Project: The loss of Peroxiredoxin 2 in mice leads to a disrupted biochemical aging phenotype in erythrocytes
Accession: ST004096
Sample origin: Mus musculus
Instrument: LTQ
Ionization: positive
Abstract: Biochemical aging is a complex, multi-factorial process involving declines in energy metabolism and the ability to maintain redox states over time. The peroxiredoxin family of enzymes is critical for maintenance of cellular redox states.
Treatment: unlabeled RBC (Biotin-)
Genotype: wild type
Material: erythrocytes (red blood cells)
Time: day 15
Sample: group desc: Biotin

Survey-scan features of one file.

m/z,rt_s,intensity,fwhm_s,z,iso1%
656.7,281,1.5e4,3,-,-
662.2,281,1.1e4,2,-,-
643.9,281,9.4e3,3,-,-
405.5,281,7.0e3,5,-,-
241.1,281,4.0e4,3,-,-
411.0,281,3.2e4,7,-,-
240.1,281,3.2e4,5,-,-
281.9,281,2.8e4,1,-,-
242.2,281,2.4e4,3,-,-
667.7,281,1.8e4,1,-,-
415.3,281,9.5e3,9,-,-
542.0,281,9.1e3,2,-,-
386.2,281,8.2e3,8,-,-
504.2,281,7.7e3,3,-,-
657.1,281,7.6e3,2,-,-
551.8,281,7.1e3,4,-,-
539.1,281,6.9e3,2,-,-
565.7,281,6.6e3,3,-,-
683.0,281,3.1e4,2,1,62
672.2,281,2.7e4,2,-,-
673.3,281,2.3e4,2,-,-
670.1,281,1.4e4,1,-,-
275.1,281,1.1e4,10,-,-
369.4,281,9.7e3,11,-,-
310.2,281,9.5e3,5,-,-
435.2,281,7.7e3,8,-,-
534.3,281,7.3e3,3,-,-
129.1,282,5.0e4,95,-,-
251.1,282,2.9e4,35,-,-
409.3,282,1.8e4,4,-,-
679.9,282,1.5e4,1,-,-
404.1,282,1.2e4,6,-,-
536.2,282,1.1e4,3,-,-
677.9,282,9.5e3,3,-,-
692.0,282,9.0e3,2,-,-
353.2,282,8.6e3,3,-,-
461.9,282,6.8e3,2,-,-
436.0,282,6.5e3,2,-,-
558.9,282,3.2e4,2,1,34
550.3,282,2.9e4,2,-,-
694.1,282,2.6e4,3,-,-
494.1,282,2.1e4,2,1,43
561.2,282,1.4e4,1,-,-
689.7,282,1.4e4,3,-,-
379.1,282,1.0e4,2,-,-
345.2,282,9.6e3,12,-,-
553.6,282,9.5e3,3,-,-
679.0,282,8.6e3,3,-,-
350.1,282,7.6e3,8,-,-
674.6,282,6.9e3,4,-,-
568.7,283,2.6e4,2,1,57
409.9,283,1.6e4,8,-,-
343.2,283,1.6e4,5,-,-
564.4,283,1.4e4,3,-,-
707.3,283,1.2e4,2,-,-
365.2,283,8.6e3,7,-,-
576.6,283,6.1e4,2,-,-
573.2,283,2.4e4,2,-,-
698.8,283,6.3e3,4,-,-
727.1,284,5.1e4,2,1,66
577.5,284,4.7e4,2,1,28
445.3,284,4.3e4,2,1,25
578.5,284,2.9e4,3,-,-
581.9,284,2.8e4,2,-,-
718.5,284,2.3e4,2,-,-
722.8,284,2.3e4,2,1,35
812.1,284,2.1e4,6,-,-
575.0,284,1.4e4,3,-,-
714.4,284,1.0e4,2,-,-
424.1,284,8.6e3,5,-,-
572.0,284,7.2e3,5,-,-
512.2,284,6.5e3,4,-,-
963.6,284,6.3e3,1,-,-
690.9,284,6.3e3,5,-,-
548.2,284,4.1e4,4,-,-
738.5,284,3.7e4,2,-,-
580.0,284,2.4e4,4,-,-
734.5,284,2.4e4,2,-,-
736.1,284,1.4e4,2,-,-
599.3,284,1.3e4,4,-,-
361.3,284,7.5e3,2,-,-
590.7,284,3.3e4,2,-,-
744.9,284,2.7e4,2,-,-
725.3,284,2.1e4,2,-,-
740.3,284,1.7e4,3,-,-
746.3,284,1.4e4,4,-,-
290.1,284,1.0e4,11,-,-
400.5,284,9.9e3,10,-,-
467.2,284,9.9e3,4,-,-
489.3,285,4.5e4,2,1,26
608.0,285,3.3e4,4,-,-
751.0,285,3.0e4,4,1,53
598.0,285,2.8e4,2,-,-
466.9,285,1.6e4,4,-,-
429.4,285,8.3e3,2,-,-
731.9,285,7.5e3,2,-,-
608.3,285,5.1e4,2,1,48
607.0,285,4.4e4,2,-,-
766.9,285,3.1e4,2,-,-
601.5,285,2.8e4,2,-,-
762.5,285,2.4e4,2,1,53
512.9,285,1.1e4,2,-,-
357.1,285,8.5e3,3,-,-
771.3,286,6.0e4,2,1,59
619.0,286,3.1e4,2,-,-
618.0,286,3.1e4,2,-,-
773.7,286,3.1e4,2,1,37
353.5,286,1.1e4,3,-,-
522.6,286,1.1e4,2,-,-
510.3,286,9.5e3,3,-,-
371.3,286,8.1e3,2,-,-
781.4,286,7.4e3,3,-,-
793.4,286,6.0e4,3,-,-
784.5,286,4.6e4,2,-,-
624.6,286,4.6e4,2,-,-
615.6,286,4.4e4,2,-,-
632.3,286,4.3e4,1,-,-
777.9,286,3.8e4,2,-,-
533.4,286,3.5e4,2,-,-
409.0,286,1.8e4,8,-,-
754.2,286,1.2e4,2,-,-
306.1,286,1.0e4,4,-,-
786.3,286,8.9e3,3,-,-
414.3,286,7.7e3,7,-,-
636.7,286,5.4e4,3,-,-
633.3,286,5.1e4,2,-,-
805.5,286,4.4e4,4,-,-
307.2,286,4.3e4,2,1,29
789.2,286,3.8e4,2,1,59
535.4,286,3.4e4,1,-,-
804.5,286,3.3e4,2,-,-
795.5,286,3.2e4,2,-,-
534.4,286,2.8e4,2,-,-
410.5,286,2.4e4,2,-,-
801.8,286,1.8e4,2,-,-
414.5,286,8.2e3,4,-,-
511.1,286,7.5e3,4,-,-
816.3,287,6.0e4,2,1,72
315.2,287,4.8e4,2,-,-
806.9,287,3.1e4,2,1,33
799.7,287,3.0e4,2,-,-
193.2,287,2.4e4,3,-,-
260.1,287,2.3e4,3,-,-
545.5,287,1.8e4,3,-,-
830.1,287,1.1e4,1,-,-
537.0,287,1.1e4,3,-,-
797.5,287,1.1e4,2,-,-
175.0,287,5.5e4,85,-,-
810.8,287,5.3e4,2,1,48
654.6,287,4.8e4,2,-,-
821.8,287,2.7e4,2,1,57
812.4,287,2.6e4,2,-,-
660.3,287,2.5e4,4,-,-
412.1,287,2.4e4,5,-,-
159.2,287,2.3e4,14,-,-
809.0,287,1.8e4,3,-,-
423.2,287,1.2e4,9,-,-
657.8,288,5.7e4,4,-,-
555.2,288,4.3e4,2,-,-
563.0,288,3.9e4,2,-,-
813.4,288,2.4e4,3,-,-
834.2,288,1.6e4,2,-,-
340.6,288,6.9e3,3,-,-
668.5,288,5.2e4,2,-,-
843.8,288,4.7e4,2,1,68
255.4,288,4.5e4,3,-,-
570.2,288,3.3e4,2,-,-
266.2,288,3.0e4,2,-,-
846.6,288,1.9e4,2,-,-
702.8,288,5.4e4,2,-,-
272.1,288,5.0e4,2,-,-
577.7,288,4.4e4,2,-,-
277.3,288,2.5e4,3,-,-
344.3,288,1.7e4,2,-,-
416.1,288,1.0e4,3,-,-
856.4,288,1.0e4,3,-,-
776.9,288,7.4e3,4,-,-
585.0,289,4.6e4,2,-,-
332.3,289,9.3e3,6,-,-
596.0,289,5.7e4,3,-,-
599.9,289,5.7e4,2,-,-
725.6,289,5.4e4,3,-,-
877.3,289,2.4e4,3,1,63
920.4,289,1.9e4,4,-,-
523.0,289,1.3e4,3,-,-
606.8,290,6.0e4,2,-,-
921.4,290,4.7e4,2,1,28
450.2,290,2.5e4,2,1,28
530.5,290,1.9e4,2,-,-
739.2,290,4.8e4,1,-,-
932.2,290,2.0e4,1,-,-
126.1,290,8.7e3,3,-,-
406.4,290,7.0e3,7,-,-
748.0,290,5.4e4,1,-,-
938.1,290,4.2e4,1,-,-
948.7,290,3.7e4,2,-,-
543.9,290,3.5e4,2,-,-
538.2,290,3.4e4,1,-,-
282.3,290,2.8e4,2,-,-
373.2,290,1.2e4,9,-,-
